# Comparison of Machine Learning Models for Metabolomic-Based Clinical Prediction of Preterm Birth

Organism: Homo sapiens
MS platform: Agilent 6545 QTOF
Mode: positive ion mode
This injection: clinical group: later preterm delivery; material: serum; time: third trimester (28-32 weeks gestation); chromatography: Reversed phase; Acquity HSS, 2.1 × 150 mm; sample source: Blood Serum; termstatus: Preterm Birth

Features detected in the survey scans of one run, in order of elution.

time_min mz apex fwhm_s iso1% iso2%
1.21 149.046 1.8e3 2 - -
1.21 191.052 1.4e3 16 - -
1.21 251.043 7.2e2 2 - -
1.22 162.051 6.2e2 3 - -
1.22 248.080 5.4e2 2 - -
1.22 249.093 4.6e2 2 - -
1.22 284.169 1.5e3 2 - -
1.22 219.084 8.0e2 7 - -
1.22 282.118 4.0e2 6 - -
1.23 148.097 1.3e3 4 - -
1.23 391.075 5.9e2 6 - -
1.23 176.127 4.6e2 4 - -
1.23 323.169 4.5e2 3 - -
1.23 148.046 3.6e2 4 - -
1.23 287.650 2.1e3 4 32 -
1.23 204.063 1.5e3 3 - -
1.23 184.095 1.4e3 4 - -
1.23 96.044 1.2e3 4 - -
1.23 247.078 1.2e3 7 - -
1.23 100.075 1.1e3 4 - -
1.23 234.169 7.7e2 4 - -
1.23 267.058 7.1e2 3 - -
1.23 149.080 6.9e2 6 - -
1.23 266.158 6.8e2 2 - -
1.23 293.169 6.7e2 3 - -
1.23 205.067 6.6e2 7 - -
1.23 114.055 6.5e2 2 - -
1.23 138.091 6.1e2 3 - -
1.23 439.328 5.7e2 2 - -
1.23 188.004 5.7e2 2 - -
1.23 200.127 5.7e2 4 - -
1.23 303.030 5.6e2 6 - -
1.23 187.109 5.0e2 2 - -
1.23 389.060 4.6e2 4 - -
1.23 201.123 4.6e2 2 - -
1.23 56.049 4.6e2 4 - -
1.23 366.114 4.4e2 3 - -
1.23 140.143 4.1e2 5 - -
1.23 128.106 3.8e2 3 - -
1.23 234.097 3.7e2 3 - -
1.24 186.112 2.2e3 3 - -
1.24 198.112 1.9e3 3 - -
1.24 220.117 1.8e3 4 - -
1.24 284.098 1.8e3 3 - -
1.24 104.053 1.8e3 4 - -
1.24 176.091 1.5e3 4 - -
1.24 153.040 1.4e3 3 - -
1.24 200.163 1.4e3 4 - -
1.24 124.076 1.3e3 3 - -
1.24 293.242 1.3e3 3 - -
1.24 128.070 1.1e3 4 - -
1.24 326.121 1.1e3 3 - -
1.24 208.154 1.1e3 3 - -
1.24 146.117 1.1e3 4 - -
1.24 204.123 1.1e3 3 - -
1.24 395.302 1.0e3 3 - -
1.24 311.195 1.0e3 4 - -
1.24 244.122 1.0e3 3 - -
1.24 203.138 9.7e2 3 - -
1.24 191.018 9.4e2 4 - -
1.24 298.180 9.2e2 3 - -
1.24 318.079 8.9e2 4 - -
1.24 219.096 8.9e2 3 - -
1.24 310.148 8.9e2 3 - -
1.24 198.148 8.5e2 3 - -
1.24 116.106 8.0e2 3 - -
1.24 143.032 7.9e2 8 - -
1.24 260.112 7.5e2 3 - -
1.24 230.112 6.9e2 3 - -
1.24 213.036 6.8e2 5 - -
1.24 84.044 6.8e2 4 - -
1.24 214.107 6.7e2 4 - -
1.24 232.189 6.4e2 3 - -
1.24 224.089 6.1e2 6 - -
1.24 103.994 6.0e2 4 - -
1.24 234.132 5.7e2 6 - -
1.24 278.645 5.3e2 4 - -
1.24 172.096 5.2e2 4 - -
1.24 348.163 5.2e2 2 - -
1.24 98.096 4.9e2 2 - -
1.24 152.107 4.9e2 4 - -
1.24 339.138 4.8e2 2 - -
1.24 450.159 4.7e2 1 - -
1.24 211.068 4.5e2 5 - -
1.24 292.138 4.2e2 2 - -
1.24 214.142 4.2e2 5 - -
1.24 405.025 4.2e2 2 - -
1.24 467.056 4.2e2 3 - -
1.24 108.080 4.2e2 4 - -
1.24 337.061 3.9e2 2 - -
1.24 162.076 3.7e2 2 - -
1.24 142.122 3.7e2 3 - -
1.24 247.129 3.7e2 2 - -
1.24 186.149 2.3e3 4 - -
1.24 215.175 2.0e3 3 - -
1.24 334.091 1.9e3 3 - -
1.24 217.067 1.5e3 8 - -
1.24 299.029 1.4e3 5 - -
1.24 269.184 1.3e3 5 - -
1.24 216.122 1.2e3 3 - -
